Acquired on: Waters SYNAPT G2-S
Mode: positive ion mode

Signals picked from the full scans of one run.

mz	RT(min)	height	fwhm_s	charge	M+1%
178.104	13.47	1.4e3	73	-	-
171.144	13.47	1.0e3	62	-	-
164.088	13.47	7.7e2	75	-	-
441.306	13.50	4.6e3	79	-	-
524.465	13.50	2.0e3	9	-	-
769.335	13.50	1.5e3	14	-	-
297.218	13.50	1.4e3	49	-	-
703.575	13.50	1.2e3	89	-	-
691.519	13.50	1.2e3	33	-	-
702.561	13.50	9.6e2	18	-	-
642.539	13.50	8.4e2	37	-	-
702.240	13.50	8.3e2	27	-	-
744.610	13.50	7.5e2	12	-	-
337.238	13.54	6.2e3	7	-	-
182.957	13.54	1.5e3	69	-	-
185.112	13.54	1.3e3	9	-	-
577.388	13.54	1.1e3	27	-	-
593.362	13.54	1.0e3	33	-	-
717.592	13.54	9.3e2	32	1	49
684.600	13.54	9.3e2	33	-	-
295.203	13.54	7.4e2	48	-	-
256.263	13.57	3.7e3	9	-	-
241.178	13.57	2.1e3	16	-	-
463.410	13.57	1.8e3	11	-	-
480.436	13.57	1.3e3	11	-	-
753.353	13.57	9.5e2	18	1	64
335.129	13.57	9.2e2	47	-	-
734.577	13.57	7.4e2	25	-	-
340.324	13.63	1.0e4	9	-	-
362.306	13.63	2.8e3	7	-	-
419.380	13.63	2.4e3	13	-	-
217.116	13.63	8.0e2	54	-	-
162.097	13.63	7.8e2	56	-	-
174.085	13.66	1.5e3	48	-	-
700.584	13.66	1.5e3	16	1	33
375.351	13.66	1.2e3	9	-	-
353.306	13.66	1.2e3	9	-	-
397.335	13.66	1.1e3	11	-	-
284.237	13.66	1.0e3	54	-	-
413.308	13.66	9.4e2	11	-	-
947.771	13.66	9.2e2	39	-	-
251.045	13.66	8.8e2	23	-	-
482.416	13.66	8.6e2	7	-	-
594.512	13.66	8.5e2	14	-	-
425.333	13.66	8.1e2	39	-	-
387.144	13.66	7.6e2	23	-	-
270.279	13.70	4.1e4	8	1	18
840.677	13.70	3.5e3	19	1	56
536.181	13.70	1.6e3	33	1	52
442.309	13.70	1.3e3	56	-	-
377.331	13.70	1.2e3	6	-	-
282.279	13.73	6.6e3	9	1	14
788.638	13.73	1.4e3	11	-	-
125.101	13.73	7.6e2	106	-	-
640.608	13.76	4.4e3	10	1	37
451.310	13.76	1.2e3	21	-	-
761.594	13.76	1.0e3	39	-	-
95.053	13.76	8.6e2	77	-	-
153.108	13.82	5.9e3	81	1	12
110.065	13.82	5.9e3	79	-	-
111.085	13.82	4.5e3	81	-	-
610.597	13.82	4.1e3	12	1	52
122.065	13.82	3.8e3	56	-	-
112.080	13.82	3.8e3	88	-	-
136.081	13.82	3.7e3	50	-	-
149.077	13.82	3.5e3	62	-	-
163.093	13.82	3.5e3	64	-	-
126.096	13.82	2.7e3	54	-	-
165.108	13.82	2.5e3	41	-	-
445.398	13.82	2.4e3	12	-	-
192.121	13.82	2.4e3	33	-	-
148.081	13.82	2.2e3	27	-	-
150.097	13.82	2.2e3	48	-	-
137.076	13.82	2.2e3	29	-	-
176.088	13.82	1.9e3	50	-	-
97.962	13.82	1.8e3	71	-	-
177.109	13.82	1.8e3	95	-	-
194.136	13.82	1.8e3	46	-	-
423.352	13.82	1.7e3	8	-	-
167.124	13.82	1.7e3	50	-	-
180.120	13.82	1.4e3	52	-	-
179.125	13.82	1.4e3	33	-	-
152.113	13.82	1.3e3	35	-	-
204.120	13.82	1.3e3	25	-	-
123.085	13.82	1.3e3	41	-	-
141.953	13.82	1.3e3	28	-	-
140.112	13.82	1.2e3	68	-	-
140.077	13.82	1.2e3	21	-	-
202.105	13.82	1.2e3	54	-	-
439.326	13.82	1.1e3	17	-	-
548.440	13.82	1.1e3	43	2	89
467.382	13.82	1.1e3	21	-	-
419.322	13.82	1.0e3	62	-	-
191.125	13.82	1.0e3	66	-	-
233.149	13.82	8.9e2	47	-	-
206.137	13.82	8.7e2	50	-	-
215.102	13.82	8.6e2	12	-	-
121.070	13.82	8.4e2	50	-	-
179.087	13.82	8.0e2	16	-	-
181.140	13.82	8.0e2	56	-	-
98.064	13.82	7.9e2	77	-	-
83.054	13.82	7.7e2	52	-	-
243.133	13.82	7.4e2	52	-	-
138.097	13.85	2.3e3	77	-	-
931.799	13.85	1.8e3	56	-	-
379.323	13.85	1.5e3	12	-	-
401.370	13.85	1.5e3	10	-	-
663.478	13.85	1.4e3	50	-	-
139.092	13.85	8.7e2	50	-	-
181.103	13.85	8.6e2	39	-	-
677.461	13.85	8.4e2	27	-	-
681.599	13.85	7.8e2	14	-	-
120.050	13.85	7.6e2	33	-	-
124.081	13.89	4.4e3	100	-	-
192.120	13.89	1.8e3	79	-	-
109.069	13.89	1.7e3	85	-	-
736.584	13.89	1.1e3	27	-	-
507.379	13.89	7.9e2	27	-	-
371.106	13.89	7.5e2	33	-	-
355.074	13.92	2.6e3	12	-	-
111.073	13.92	1.2e3	27	-	-
281.051	13.92	1.2e3	14	-	-
823.348	13.92	1.1e3	52	-	-
551.518	13.92	1.0e3	33	-	-
188.089	13.92	9.5e2	48	-	-
429.097	13.92	9.3e2	81	-	-
135.061	13.92	8.8e2	73	-	-
713.358	13.92	8.6e2	74	-	-
229.117	13.92	8.5e2	52	-	-
399.333	13.92	8.0e2	45	-	-
413.273	13.95	1.5e4	12	1	22
429.248	13.95	8.1e3	12	1	25
149.018	13.95	2.5e3	12	-	-
391.290	13.95	1.5e3	19	-	-
735.541	13.95	9.7e2	25	-	-
219.133	13.95	9.5e2	62	-	-
457.301	13.95	8.4e2	62	-	-
393.304	13.99	3.0e4	12	1	24
409.278	13.99	9.1e3	12	1	31
129.049	13.99	2.1e3	10	-	-
371.321	13.99	2.0e3	10	-	-
190.105	13.99	2.0e3	29	-	-
147.060	13.99	1.8e3	10	-	-
325.274	13.99	1.6e3	12	-	-
259.190	13.99	1.6e3	7	-	-
241.178	13.99	1.4e3	10	-	-
441.331	13.99	1.2e3	18	-	-
932.802	13.99	1.0e3	33	-	-
548.445	13.99	9.1e2	16	-	-
231.132	13.99	8.1e2	48	-	-
357.241	13.99	7.3e2	29	-	-
161.077	14.05	1.5e3	71	-	-
134.065	14.05	1.3e3	56	-	-
189.109	14.05	8.7e2	29	-	-
107.054	14.05	8.5e2	66	-	-
170.091	14.05	7.5e2	103	-	-
550.644	14.08	1.2e4	17	1	38
175.093	14.08	2.3e3	52	-	-
698.616	14.08	1.1e3	54	1	60
125.076	14.08	1.0e3	37	-	-
97.069	14.08	1.0e3	50	-	-
164.113	14.08	9.3e2	21	-	-
703.568	14.11	1.1e3	39	-	-
365.208	14.11	9.6e2	25	-	-
796.646	14.15	4.6e3	19	1	48
846.685	14.15	1.0e3	16	-	-
675.540	14.15	7.9e2	33	-	-
689.558	14.18	8.8e2	18	-	-
449.394	14.18	7.6e2	14	-	-
734.566	14.21	9.4e2	39	-	-
568.491	14.21	7.3e2	11	-	-
584.490	14.27	1.8e3	12	-	-
720.551	14.27	1.5e3	18	-	-
635.510	14.27	1.4e3	31	2	74
747.581	14.27	9.9e2	48	-	-
387.142	14.27	8.6e2	77	-	-
496.433	14.30	3.5e3	6	-	-
947.774	14.30	2.3e3	23	1	64
722.575	14.30	8.8e2	19	-	-
905.763	14.30	8.8e2	21	-	-
228.266	14.30	8.3e2	27	-	-
789.632	14.30	8.0e2	43	-	-
503.217	14.30	7.8e2	20	-	-
391.347	14.34	1.2e4	10	1	22
435.377	14.34	4.0e3	8	-	-
452.403	14.34	2.9e3	8	-	-
429.305	14.34	2.9e3	10	-	-
457.282	14.34	2.6e3	81	1	44
705.531	14.34	2.1e3	45	1	51
473.335	14.34	1.4e3	6	-	-
745.565	14.34	8.8e2	21	-	-
670.578	14.34	8.4e2	22	-	-
369.302	14.37	7.5e3	8	1	20
385.277	14.37	7.3e3	8	-	-
347.319	14.37	5.6e3	8	-	-
325.274	14.37	3.6e3	8	-	-
413.330	14.37	3.5e3	16	-	-
769.329	14.37	2.4e3	35	-	-
691.516	14.37	1.8e3	31	1	54
182.186	14.37	1.4e3	77	-	-
216.834	14.37	1.3e3	16	-	-
341.248	14.37	1.2e3	16	-	-
761.599	14.37	1.2e3	29	1	58
89.053	14.37	1.0e3	12	-	-
195.118	14.37	8.6e2	34	-	-
133.080	14.37	8.3e2	16	-	-
719.549	14.41	2.9e3	41	-	-
770.332	14.41	1.9e3	23	1	45
733.565	14.41	1.9e3	27	-	-
677.499	14.41	1.6e3	21	-	-
663.473	14.41	9.1e2	16	-	-
200.859	14.41	9.0e2	19	-	-
723.169	14.41	7.9e2	41	1	70
522.611	14.44	3.8e3	13	1	46
839.323	14.44	2.6e3	23	1	55
621.397	14.44	8.4e2	33	-	-
184.884	14.44	8.4e2	14	-	-
194.114	14.44	7.7e2	32	-	-
771.325	14.44	7.4e2	39	-	-
258.897	14.44	7.4e2	11	-	-
752.615	14.50	2.8e3	11	1	33
696.677	14.50	1.1e3	11	1	55
338.345	14.56	3.9e3	8	1	25
87.997	14.56	1.1e3	13	-	-
313.906	14.56	7.5e2	13	-	-
98.954	14.60	8.0e4	9	-	-
139.982	14.60	5.2e4	9	1	11
100.950	14.60	2.8e4	9	1	6
232.888	14.60	1.7e4	7	-	-
250.861	14.60	1.1e4	9	-	-
124.958	14.60	1.0e4	9	-	-
252.857	14.60	7.9e3	9	-	-
115.958	14.60	7.3e3	9	-	-
234.884	14.60	6.6e3	7	-	-
99.962	14.60	6.2e3	11	-	-
453.795	14.60	5.9e3	7	-	-
90.500	14.60	5.8e3	9	-	-
165.986	14.60	4.8e3	9	-	-
126.954	14.60	4.3e3	9	-	-
143.953	14.60	4.0e3	11	-	-
117.953	14.60	2.9e3	9	-	-
243.882	14.60	2.8e3	9	-	-
69.987	14.60	2.7e3	9	-	-
99.505	14.60	2.5e3	13	-	-
78.992	14.60	2.5e3	9	-	-
143.975	14.60	2.3e3	9	-	-
218.906	14.60	2.0e3	7	-	-
167.981	14.60	2.0e3	9	-	-
91.498	14.60	1.9e3	9	-	-
101.958	14.60	1.9e3	11	-	-
248.861	14.60	1.8e3	11	-	-
145.949	14.60	1.7e3	11	-	-
100.503	14.60	1.6e3	9	-	-
215.886	14.60	1.5e3	9	-	-
245.878	14.60	1.5e3	9	-	-
79.990	14.60	1.5e3	9	-	-
142.984	14.60	1.3e3	11	-	-
125.966	14.60	1.1e3	11	-	-
465.183	14.60	9.8e2	7	-	-
138.974	14.60	9.6e2	13	-	-
449.798	14.60	9.6e2	7	-	-
133.969	14.60	8.8e2	11	-	-
140.956	14.60	7.9e2	12	-	-
104.947	14.60	7.7e2	11	-	-
88.995	14.60	7.4e2	11	-	-
84.953	14.63	2.1e4	9	-	-
125.980	14.63	3.9e3	9	-	-
184.881	14.63	3.1e3	7	-	-
230.888	14.63	2.9e3	10	-	-
156.885	14.63	1.6e3	7	-	-
406.178	14.63	1.6e3	7	-	-
225.909	14.63	1.3e3	9	-	-
547.244	14.63	1.2e3	16	-	-
186.998	14.63	1.1e3	7	-	-
96.965	14.63	1.0e3	9	-	-
97.984	14.63	7.8e2	7	-	-
109.963	14.69	1.0e3	23	-	-
131.924	14.84	2.4e3	10	-	-
101.943	14.86	1.8e3	11	-	-
142.971	14.91	1.4e3	9	-	-
